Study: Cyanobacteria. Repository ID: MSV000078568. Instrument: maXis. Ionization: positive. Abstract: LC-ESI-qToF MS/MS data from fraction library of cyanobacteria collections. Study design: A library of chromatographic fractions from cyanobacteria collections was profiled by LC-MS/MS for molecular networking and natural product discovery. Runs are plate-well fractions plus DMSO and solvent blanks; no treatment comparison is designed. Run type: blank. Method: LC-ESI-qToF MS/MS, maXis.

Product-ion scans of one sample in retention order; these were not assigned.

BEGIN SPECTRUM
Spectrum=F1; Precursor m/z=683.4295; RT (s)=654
#mz	I
683.4337	1000
681.7640	77
681.5054	67
681.4360	71
679.5053	64
617.3090	63
614.3392	68
613.3442	71
442.2938	75
430.9210	74
404.3557	77
390.2415	68
284.8103	65
269.1708	67
226.9514	85
199.1334	70
189.0907	63
144.1075	87
END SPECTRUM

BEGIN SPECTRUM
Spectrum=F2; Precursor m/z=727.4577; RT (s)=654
#mz	I
727.4598	1000
725.7662	54
725.4767	56
685.4482	56
657.3788	58
588.7973	56
577.3451	62
525.8281	62
513.2639	60
475.2103	61
420.3227	70
385.2174	54
384.2375	63
335.2089	63
307.2285	57
281.9291	56
251.0979	67
158.9664	120
END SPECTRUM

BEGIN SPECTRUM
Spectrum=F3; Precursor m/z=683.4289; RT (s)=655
#mz	I
683.4373	1000
681.7698	76
681.5412	71
681.3751	90
680.3906	84
651.9163	63
613.3404	122
516.2944	63
446.6959	78
419.2139	60
313.2054	59
308.8899	71
301.1818	72
253.0763	67
197.0495	67
175.1023	64
158.9633	68
125.1085	59
END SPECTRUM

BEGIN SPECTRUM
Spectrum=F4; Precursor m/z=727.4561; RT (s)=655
#mz	I
727.4619	1000
700.4799	63
662.4419	96
630.4632	61
592.8276	89
534.3441	57
524.8305	62
453.2990	80
441.3069	93
386.9228	67
375.9345	77
362.9161	60
352.7935	63
337.2163	57
294.9355	60
254.0746	62
243.9559	63
226.9538	155
END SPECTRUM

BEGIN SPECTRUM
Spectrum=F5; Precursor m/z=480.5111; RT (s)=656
#mz	I
480.5143	1000
478.4646	51
477.3120	80
477.2779	63
442.3000	97
441.2978	208
440.9400	50
433.3210	48
298.3087	52
283.1744	65
256.2646	77
234.1833	51
228.2369	57
226.9494	71
217.1035	51
209.0535	50
184.8811	48
155.1491	57
END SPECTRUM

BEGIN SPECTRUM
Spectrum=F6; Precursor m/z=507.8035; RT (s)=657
#mz	I
493.5448	349
492.5515	976
444.1890	292
442.3068	512
441.2987	809
438.2408	306
437.2355	268
380.4521	235
373.2042	254
371.1692	311
306.8911	383
286.3088	732
282.3169	1000
258.2784	306
254.2850	790
242.2868	249
226.9697	244
151.1172	249
END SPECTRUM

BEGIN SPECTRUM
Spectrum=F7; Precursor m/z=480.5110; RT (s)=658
#mz	I
480.5144	1000
477.2495	46
460.2984	48
449.7552	47
442.3117	83
441.2972	187
439.1357	44
341.3628	50
325.0626	44
289.1906	43
256.2611	158
243.9436	49
229.2348	48
227.9930	49
149.0277	43
140.8885	47
122.0906	44
95.0842	54
END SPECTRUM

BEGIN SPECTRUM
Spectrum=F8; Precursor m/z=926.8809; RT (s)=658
#mz	I
924.0430	67
923.9926	65
923.0248	116
867.7704	79
620.9101	64
511.5681	89
510.5702	199
498.8972	81
495.5670	386
494.5655	1000
455.3079	85
451.6566	70
427.9082	64
404.9130	64
362.9478	70
243.9436	89
226.9516	221
218.9134	71
END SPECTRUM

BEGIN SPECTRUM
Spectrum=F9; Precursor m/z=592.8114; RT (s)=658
#mz	I
590.4200	808
589.3852	562
526.2888	354
525.2897	531
511.1971	346
476.9654	362
471.2365	346
469.2641	346
455.3174	1000
388.8468	431
342.1833	377
283.1083	346
256.2657	377
202.0822	392
200.1094	562
184.8890	446
173.0790	500
122.0972	400
END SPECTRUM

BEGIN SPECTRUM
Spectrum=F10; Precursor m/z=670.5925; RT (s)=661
#mz	I
670.5981	1000
668.4004	219
667.4033	123
605.1807	93
511.3410	112
498.9036	126
439.3025	100
435.9384	91
433.3778	236
432.3672	844
430.9134	184
363.9394	95
362.9273	128
333.9788	95
265.9645	108
226.9524	212
191.0996	117
158.9638	244
END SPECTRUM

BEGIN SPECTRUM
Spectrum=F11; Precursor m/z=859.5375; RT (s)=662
#mz	I
859.5374	1000
723.4877	106
696.9605	126
670.9830	106
589.3777	132
556.8416	135
494.5583	106
490.8789	104
442.2929	172
441.2945	212
440.9768	113
430.9154	126
362.9226	104
291.2180	108
265.9644	106
243.9466	174
226.9497	294
115.0736	102
END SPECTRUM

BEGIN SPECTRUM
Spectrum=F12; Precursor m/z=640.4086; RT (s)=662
#mz	I
640.4089	1000
638.5038	109
588.5372	111
553.3091	116
507.5361	111
382.3210	126
362.9342	144
284.8140	116
268.9539	116
265.9639	119
257.1038	116
233.1334	116
232.1043	104
226.9453	186
209.0819	104
136.1128	126
129.9973	106
108.0780	114
END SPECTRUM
